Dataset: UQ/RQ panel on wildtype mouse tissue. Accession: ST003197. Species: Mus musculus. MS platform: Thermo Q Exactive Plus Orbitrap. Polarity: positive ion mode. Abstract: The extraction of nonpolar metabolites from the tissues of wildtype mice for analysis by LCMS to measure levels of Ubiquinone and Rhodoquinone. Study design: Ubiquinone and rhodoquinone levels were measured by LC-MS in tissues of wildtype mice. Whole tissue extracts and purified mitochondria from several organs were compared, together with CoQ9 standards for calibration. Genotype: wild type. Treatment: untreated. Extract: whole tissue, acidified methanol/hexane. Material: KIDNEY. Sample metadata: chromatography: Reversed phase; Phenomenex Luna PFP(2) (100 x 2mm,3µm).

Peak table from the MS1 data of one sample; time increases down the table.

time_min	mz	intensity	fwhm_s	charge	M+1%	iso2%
9.47	810.565	2.3e4	8	-	-	-
9.47	811.580	2.0e4	1	-	-	-
9.47	645.508	1.8e4	6	-	-	-
9.47	866.687	1.7e4	1	-	-	-
9.48	621.440	2.9e4	5	-	-	-
9.48	701.414	2.6e4	2	-	-	-
9.48	899.743	2.6e4	1	-	-	-
9.48	773.545	2.2e4	16	-	-	-
9.48	661.506	1.9e4	1	-	-	-
9.48	730.568	1.9e4	9	-	-	-
9.48	767.532	1.8e4	6	-	-	-
9.48	925.739	2.6e4	1	-	-	-
9.48	810.576	2.2e4	1	-	-	-
9.48	639.411	1.7e4	10	-	-	-
9.48	760.590	2.0e4	2	-	-	-
9.49	912.703	3.6e4	4	-	-	-
9.49	726.459	1.8e4	4	-	-	-
9.50	914.734	2.1e4	2	-	-	-
9.50	737.549	3.4e4	20	-	-	-
9.50	841.683	2.2e4	4	-	-	-
9.50	632.649	2.1e4	6	-	-	-
9.50	729.408	1.7e4	4	-	-	-
9.50	910.697	5.9e4	10	-	-	-
9.50	918.704	5.0e4	2	-	-	-
9.50	937.715	4.9e4	16	1	58	-
9.50	885.696	4.5e4	22	-	-	-
9.50	924.757	4.4e4	21	-	-	-
9.50	871.724	3.9e4	23	-	-	-
9.50	686.436	3.6e4	75	1	22	-
9.50	865.675	3.5e4	28	1	50	-
9.50	884.685	3.5e4	26	-	-	-
9.50	941.706	3.3e4	19	1	62	-
9.50	701.407	3.3e4	1	-	-	-
9.50	939.730	3.2e4	15	1	61	-
9.50	912.692	3.2e4	3	-	-	-
9.50	927.778	2.7e4	5	1	66	-
9.50	945.730	2.7e4	10	1	58	60
9.50	899.758	2.5e4	4	-	-	-
9.50	934.701	2.5e4	11	-	-	-
9.50	625.400	2.2e4	15	-	-	-
9.50	732.557	2.0e4	7	-	-	-
9.50	872.747	1.9e4	5	-	-	-
9.50	837.596	1.8e4	5	-	-	-
9.50	811.573	1.7e4	5	-	-	-
9.50	697.654	1.7e4	21	-	-	-
9.50	887.708	1.7e4	5	-	-	-
9.50	905.628	1.7e4	3	-	-	-
9.51	661.502	2.2e4	13	1	35	-
9.51	791.542	1.8e4	1	-	-	-
9.52	731.484	1.9e4	14	-	-	-
9.54	927.772	2.0e4	1	1	92	-
9.54	762.558	1.7e4	10	-	-	-
9.54	810.564	2.2e4	10	-	-	-
9.55	640.592	2.4e4	17	-	-	-
9.55	916.694	2.1e4	3	-	-	-
9.55	630.628	1.9e4	1	-	-	-
9.55	925.750	2.6e4	2	-	-	-
9.56	638.619	2.0e4	3	-	-	-
9.56	931.684	2.0e4	2	-	-	-
9.56	611.620	2.3e4	79	-	-	-
9.57	701.402	2.3e4	2	-	-	-
9.57	908.682	3.1e4	16	-	-	-
9.57	927.775	1.9e4	3	-	-	-
9.58	868.698	4.3e4	80	-	-	-
9.58	944.719	2.0e4	10	-	-	-
9.58	632.645	1.9e4	9	-	-	-
9.58	872.760	1.9e4	4	-	-	-
9.58	899.748	2.8e4	7	-	-	-
9.58	621.441	3.1e4	10	-	-	-
9.58	889.664	2.4e4	10	-	-	-
9.58	835.577	2.2e4	9	-	-	-
9.58	882.669	2.1e4	1	-	-	-
9.58	914.729	2.0e4	6	-	-	-
9.58	774.562	1.9e4	8	-	-	-
9.58	729.410	1.9e4	7	-	-	-
9.59	630.623	2.4e4	9	-	-	-
9.59	886.703	2.2e4	9	1	65	-
9.59	841.677	2.2e4	2	-	-	-
9.59	638.647	2.1e4	2	1	37	-
9.59	605.533	1.8e4	13	-	-	-
9.59	940.738	1.7e4	7	-	-	-
9.59	764.528	2.5e4	20	-	-	-
9.59	814.570	2.4e4	2	-	-	-
9.59	951.716	1.8e4	3	-	-	-
9.59	782.566	2.0e4	25	-	-	-
9.60	748.550	1.9e4	10	-	-	-
9.60	645.507	1.9e4	7	-	-	-
9.61	726.454	1.8e4	12	-	-	-
9.61	815.566	1.7e4	3	-	-	-
9.62	638.617	2.1e4	2	-	-	-
9.62	767.527	1.7e4	7	-	-	-
9.63	934.707	1.9e4	4	-	-	-
9.63	927.746	1.8e4	1	-	-	-
9.63	811.579	1.7e4	5	-	-	-
9.63	693.474	1.7e4	5	-	-	-
9.64	915.692	4.1e4	12	1	49	-
9.64	925.752	3.2e4	1	-	-	-
9.64	931.680	2.6e4	7	-	-	-
9.64	841.675	2.3e4	3	-	-	-
9.64	866.682	2.2e4	5	-	-	-
9.64	732.554	2.0e4	7	-	-	-
9.64	782.561	2.0e4	2	-	-	-
9.64	951.698	1.9e4	3	-	-	-
9.64	836.591	1.9e4	5	1	54	-
9.64	811.572	1.9e4	1	-	-	-
9.64	879.596	1.8e4	2	-	-	-
9.64	785.574	1.8e4	3	-	-	-
9.64	881.638	2.5e4	10	-	-	-
9.64	819.598	1.8e4	5	1	77	-
9.65	914.721	1.9e4	1	-	-	-
9.65	610.617	4.6e4	1	-	-	-
9.65	912.704	4.1e4	8	-	-	-
9.65	933.693	3.8e4	7	-	-	-
9.65	701.402	2.5e4	4	-	-	-
9.65	791.546	2.2e4	4	-	-	-
9.65	887.699	1.9e4	3	-	-	-
9.65	762.563	1.7e4	4	-	-	-
9.67	925.743	2.4e4	2	-	-	-
9.67	912.701	3.2e4	2	-	-	-
9.67	610.632	4.8e4	6	-	-	-
9.67	841.687	2.1e4	4	-	-	-
9.67	882.654	1.8e4	2	-	-	-
9.68	933.688	3.2e4	1	-	-	-
9.68	774.557	2.0e4	1	-	-	-
9.68	811.575	1.7e4	1	-	-	-
9.69	933.701	3.0e4	2	-	-	-
9.69	809.575	2.3e4	1	-	-	-
9.69	727.456	2.2e4	40	-	-	-
9.70	616.587	5.5e4	68	1	19	-
9.70	660.493	2.2e4	16	-	-	-
9.70	794.500	6.8e4	1	1	62	-
9.70	840.575	3.1e4	1	-	-	-
9.70	704.521	2.3e4	3	-	-	-
9.70	669.423	1.8e4	9	-	-	-
9.70	786.499	6.6e4	1	1	67	-
9.70	854.598	2.9e4	1	-	-	-
9.70	713.444	2.0e4	2	-	-	-
9.70	639.409	1.8e4	8	-	-	-
9.70	701.410	2.9e4	3	-	-	-
9.70	613.613	2.4e4	2	-	-	-
9.71	857.411	6.3e4	1	-	-	-
9.71	756.556	5.9e4	1	-	-	-
9.71	638.656	5.2e4	2	1	45	-
9.71	608.388	3.6e4	1	-	-	-
9.71	805.569	3.4e4	5	-	-	-
9.71	927.496	3.1e4	1	-	-	-
9.71	649.443	2.6e4	7	-	-	-
9.71	726.526	2.5e4	1	-	-	-
9.71	625.393	2.0e4	2	-	-	-
9.71	827.478	7.0e4	1	-	-	-
9.71	820.621	6.0e4	1	-	-	-
9.71	860.452	5.9e4	1	-	-	-
9.71	948.516	5.6e4	2	-	-	-
9.71	835.036	5.0e4	3	1	60	-
9.71	846.439	4.9e4	1	-	-	-
9.71	875.456	4.8e4	1	-	-	-
9.71	818.009	3.9e4	3	-	-	-
9.71	812.514	3.5e4	1	-	-	-
9.71	837.620	3.5e4	2	-	-	-
9.71	913.508	3.5e4	1	-	-	-
9.71	968.372	3.3e4	2	-	-	-
9.71	864.959	3.2e4	1	-	-	-
9.71	851.470	3.2e4	1	-	-	-
9.71	631.512	3.0e4	6	-	-	-
9.71	725.532	2.7e4	1	-	-	-
9.71	808.021	2.6e4	1	-	-	-
9.71	907.496	2.5e4	1	-	-	-
9.71	729.413	2.4e4	5	-	-	-
9.71	789.022	1.8e4	2	-	-	-
9.71	871.467	6.8e4	5	-	-	-
9.71	902.485	5.9e4	2	1	54	-
9.71	810.482	4.5e4	1	-	-	-
9.71	812.621	4.5e4	2	-	-	-
9.71	954.782	4.2e4	2	-	-	-
9.71	732.552	3.9e4	2	-	-	-
9.71	801.489	3.9e4	4	-	-	-
9.71	933.544	3.9e4	1	-	-	-
9.71	928.483	3.8e4	1	-	-	-
9.71	862.986	3.3e4	2	-	-	-
9.71	977.407	3.1e4	2	-	-	-
9.71	716.541	2.7e4	3	-	-	-
9.71	995.411	2.6e4	2	-	-	-
9.71	902.765	2.6e4	2	-	-	-
9.71	763.515	2.5e4	4	-	-	-
9.71	718.549	2.4e4	3	-	-	-
9.71	937.517	2.3e4	1	-	-	-
9.71	629.137	2.0e4	3	-	-	-
9.71	719.552	1.9e4	3	-	-	-
9.71	874.781	1.8e4	2	-	-	-
9.71	978.363	6.9e4	1	-	-	-
9.71	820.452	5.5e4	2	-	-	-
9.71	809.469	5.4e4	1	-	-	-
9.71	870.456	5.4e4	1	-	-	-
9.71	603.311	4.3e4	4	2	56	-
9.71	869.973	4.1e4	1	-	-	-
9.71	873.481	3.9e4	1	-	-	-
9.71	889.491	3.4e4	2	1	78	-
9.71	860.980	3.2e4	1	-	-	-
9.71	821.576	3.0e4	2	-	-	-
9.71	854.481	2.9e4	1	-	-	-
9.71	718.532	2.8e4	2	-	-	-
9.71	900.770	2.7e4	1	-	-	-
9.71	632.646	2.7e4	2	-	-	-
9.71	696.500	2.7e4	3	-	-	-
9.71	615.370	2.6e4	4	-	-	-
9.71	960.359	2.4e4	1	-	-	-
9.71	872.727	1.9e4	4	-	-	-
9.72	894.505	5.9e4	2	-	-	-
9.72	828.438	4.9e4	3	-	-	-
9.72	929.783	4.2e4	2	-	-	-
9.72	884.473	3.8e4	2	-	-	-
9.72	958.390	3.5e4	1	-	-	-
9.72	985.414	3.1e4	3	1	92	-
9.72	918.488	2.9e4	1	-	-	-
9.72	872.996	2.4e4	2	-	-	-
9.72	907.687	2.3e4	1	-	-	-
9.72	612.719	2.2e4	1	-	-	-
9.72	817.025	2.1e4	1	-	-	-
9.72	840.639	2.1e4	1	-	-	-
9.72	970.354	6.1e4	2	-	-	-
9.72	795.431	4.5e4	2	1	52	-
9.72	980.370	3.7e4	1	1	83	-
9.72	648.679	3.4e4	1	-	-	-
9.72	975.382	3.3e4	1	-	-	-
9.72	852.972	2.9e4	2	1	81	-
9.72	618.650	2.7e4	2	-	-	-
9.72	649.666	2.4e4	1	-	-	-
9.72	983.415	2.4e4	2	-	-	-
9.72	839.473	2.2e4	1	-	-	-
9.72	936.463	2.1e4	1	-	-	-
9.72	647.677	2.1e4	2	-	-	-
9.72	929.964	2.0e4	2	-	-	-
9.72	702.193	1.9e4	2	-	-	-
9.72	613.141	1.8e4	2	-	-	-
9.72	606.783	1.8e4	2	-	-	-
9.72	614.371	6.9e4	4	-	-	-
9.72	974.398	4.8e4	1	-	-	-
9.72	607.368	4.5e4	4	-	-	-
9.72	619.314	3.7e4	1	-	-	-
9.72	925.453	3.3e4	2	-	-	-
9.72	942.459	3.1e4	1	-	-	-
9.72	960.381	3.0e4	2	-	-	-
9.72	955.800	2.1e4	2	-	-	-
9.72	847.992	2.0e4	1	-	-	-
9.72	632.777	4.5e4	2	1	46	-
9.72	631.778	4.1e4	2	-	-	-
9.72	622.748	3.4e4	2	-	-	-
9.72	856.474	2.7e4	1	-	-	-
9.72	871.002	2.2e4	1	-	-	-
9.73	606.369	5.2e4	4	-	-	-
9.73	623.736	3.5e4	1	-	-	-
9.73	663.337	3.1e4	6	-	-	-
9.73	619.310	3.1e4	5	-	-	-
9.73	975.414	2.9e4	2	-	-	-
9.73	621.749	2.8e4	1	-	-	-
9.73	916.480	2.8e4	1	-	-	-
9.73	619.148	2.6e4	2	-	-	-
9.73	870.986	2.4e4	3	-	-	-
9.73	940.967	2.1e4	2	-	-	-
9.73	613.719	1.8e4	1	-	-	-
9.73	658.699	1.8e4	1	-	-	-
9.73	976.416	3.2e4	2	-	-	-
9.73	633.155	2.6e4	1	-	-	-
9.73	949.951	2.5e4	2	-	-	-
9.73	863.977	2.3e4	2	-	-	-
9.73	637.653	2.0e4	2	-	-	-
9.73	605.357	5.5e4	3	-	-	-
9.73	887.481	5.1e4	2	-	-	-
9.73	845.467	5.0e4	1	-	-	-
9.73	685.394	4.7e4	4	-	-	-
9.73	982.406	2.6e4	2	-	-	-
9.73	890.977	2.4e4	2	-	-	-
9.73	840.482	2.3e4	1	-	-	-
9.73	896.991	1.9e4	1	-	-	-
9.73	605.868	4.8e4	4	-	-	-
9.73	600.355	4.0e4	4	-	-	-
9.73	874.495	3.7e4	2	-	-	-
9.73	657.987	2.6e4	2	-	-	-
9.73	994.406	2.4e4	2	-	-	-
9.73	877.004	2.4e4	1	-	-	-
9.73	939.955	2.3e4	3	-	-	-
9.73	886.761	2.2e4	6	-	-	-
9.73	986.426	2.2e4	1	1	96	-
9.73	632.149	1.9e4	2	-	-	-
9.73	796.022	1.8e4	2	-	-	-
9.73	612.144	1.7e4	1	-	-	-
9.74	604.870	4.3e4	4	-	-	-
9.74	697.401	3.3e4	4	-	-	-
9.74	802.487	3.1e4	3	-	-	-
9.74	730.411	2.7e4	4	1	68	-
9.74	931.961	2.6e4	1	-	-	-
9.74	927.963	2.6e4	2	-	-	-
9.74	799.028	2.5e4	1	-	-	-
9.74	928.963	2.4e4	3	-	-	-
9.74	733.567	2.3e4	4	-	-	-
9.74	821.052	2.2e4	2	-	-	-
9.74	705.899	2.0e4	4	-	-	-
9.74	852.472	4.6e4	5	-	-	-
9.74	833.466	3.8e4	2	-	-	-
9.74	924.452	3.5e4	2	-	-	-
9.74	897.997	3.4e4	4	-	-	-
9.74	872.987	3.2e4	2	1	82	-
9.74	904.985	3.1e4	3	-	-	-
9.74	607.865	2.9e4	3	-	-	-
9.74	757.564	2.9e4	3	-	-	-
9.74	905.986	2.8e4	3	-	-	-
9.74	817.015	2.7e4	3	-	-	-
9.74	885.998	2.5e4	2	-	-	-
9.74	933.958	2.2e4	1	-	-	-
9.74	877.469	5.0e4	4	-	-	-
9.74	853.467	5.0e4	3	-	-	-
9.74	855.990	3.4e4	2	-	-	-
9.74	886.985	3.1e4	3	-	-	-
9.74	875.981	3.1e4	2	-	-	-
9.74	896.982	2.9e4	2	-	-	-
9.74	839.473	2.8e4	1	-	-	-
9.74	908.990	2.6e4	2	-	-	-
9.74	992.416	2.6e4	3	-	-	-
9.74	847.971	2.4e4	2	-	-	-
9.74	841.978	2.3e4	1	2	125	-
9.74	944.959	2.0e4	2	-	-	-
9.74	943.959	1.8e4	2	-	-	-
9.74	888.476	4.7e4	3	-	-	-
9.74	904.469	4.2e4	2	-	-	-
9.74	859.978	4.1e4	3	-	-	-
9.74	600.854	3.8e4	4	2	46	-
9.74	902.990	3.2e4	2	-	-	-
9.74	983.430	2.5e4	1	-	-	-
9.74	894.998	2.4e4	2	-	-	-
9.74	988.400	2.4e4	1	1	100	-
9.74	706.408	2.3e4	2	2	105	-
9.74	784.025	1.9e4	2	-	-	-
9.74	810.030	1.7e4	2	-	-	-
9.75	855.467	6.8e4	2	1	63	-
9.75	874.477	5.6e4	3	2	62	-
9.75	873.472	5.5e4	6	-	-	-
9.75	613.868	5.4e4	4	-	-	-
9.75	851.463	5.2e4	5	-	-	-
9.75	858.457	5.2e4	2	-	-	-
9.75	916.461	4.8e4	2	1	77	68
9.75	915.472	4.4e4	2	-	-	-
9.75	860.981	3.8e4	2	1	79	100
9.75	863.962	3.8e4	2	-	-	-
9.75	684.891	3.7e4	4	1	42	-
9.75	856.993	3.2e4	3	-	-	-
9.75	641.361	3.1e4	3	-	-	-
9.75	857.980	3.1e4	4	-	-	-
9.75	871.981	2.9e4	3	-	-	-
9.75	910.989	2.9e4	3	-	-	-
9.75	891.986	2.9e4	4	-	-	-
9.75	932.969	2.7e4	2	-	-	-
9.75	972.406	2.6e4	2	-	-	-
9.75	893.978	2.4e4	1	-	-	-
9.75	848.997	2.3e4	1	-	-	-
9.75	603.807	2.2e4	1	-	-	-
9.75	798.030	2.1e4	2	-	-	-
9.75	843.978	2.1e4	1	-	-	-
9.75	945.957	2.1e4	2	-	-	-
9.75	967.486	2.0e4	1	-	-	-
9.75	864.437	6.8e4	14	-	-	-
9.75	862.467	6.1e4	3	2	63	-
9.75	849.473	5.7e4	2	-	-	-
9.75	884.462	5.5e4	2	-	-	-
9.75	879.486	5.3e4	3	2	63	-
9.75	919.516	5.1e4	1	-	-	-
9.75	606.871	4.3e4	4	-	-	-
9.75	954.770	4.1e4	2	-	-	-
9.75	860.969	3.7e4	3	1	81	103
9.75	868.982	3.7e4	4	-	-	-
9.75	920.494	3.3e4	1	-	-	-
9.75	881.981	3.3e4	2	1	84	-
9.75	851.976	3.2e4	3	-	-	-
9.75	866.968	3.2e4	2	-	-	-
9.75	869.975	3.2e4	2	-	-	-
9.75	906.984	2.9e4	1	-	-	-
9.75	895.995	2.6e4	1	-	-	-
9.75	699.907	2.5e4	3	2	59	-
9.75	900.980	2.4e4	3	-	-	-
9.75	879.979	2.3e4	2	-	-	-
9.75	808.007	2.3e4	2	-	-	-
9.75	849.989	2.3e4	3	-	-	-
9.75	911.969	2.1e4	1	-	-	-
9.75	912.506	6.5e4	4	1	80	-
9.75	875.465	6.0e4	3	-	-	-
9.75	872.467	5.8e4	4	-	-	-
9.75	862.451	5.6e4	2	-	-	-
9.75	878.479	5.6e4	3	2	57	-
9.75	905.480	5.1e4	3	-	-	-
9.75	854.457	4.7e4	1	-	-	-
9.75	614.875	3.9e4	4	-	-	-
9.75	864.968	3.9e4	3	-	-	-
9.75	939.446	3.5e4	2	-	-	-
9.75	889.458	3.3e4	1	-	-	-
9.75	895.980	2.7e4	2	-	-	-
9.75	820.030	2.5e4	2	-	-	-
9.75	806.997	2.5e4	3	-	-	-
9.75	812.037	2.4e4	2	-	-	-
9.75	921.966	2.1e4	2	-	-	-
9.75	876.473	5.7e4	2	-	-	-
9.75	890.496	5.6e4	2	-	-	-
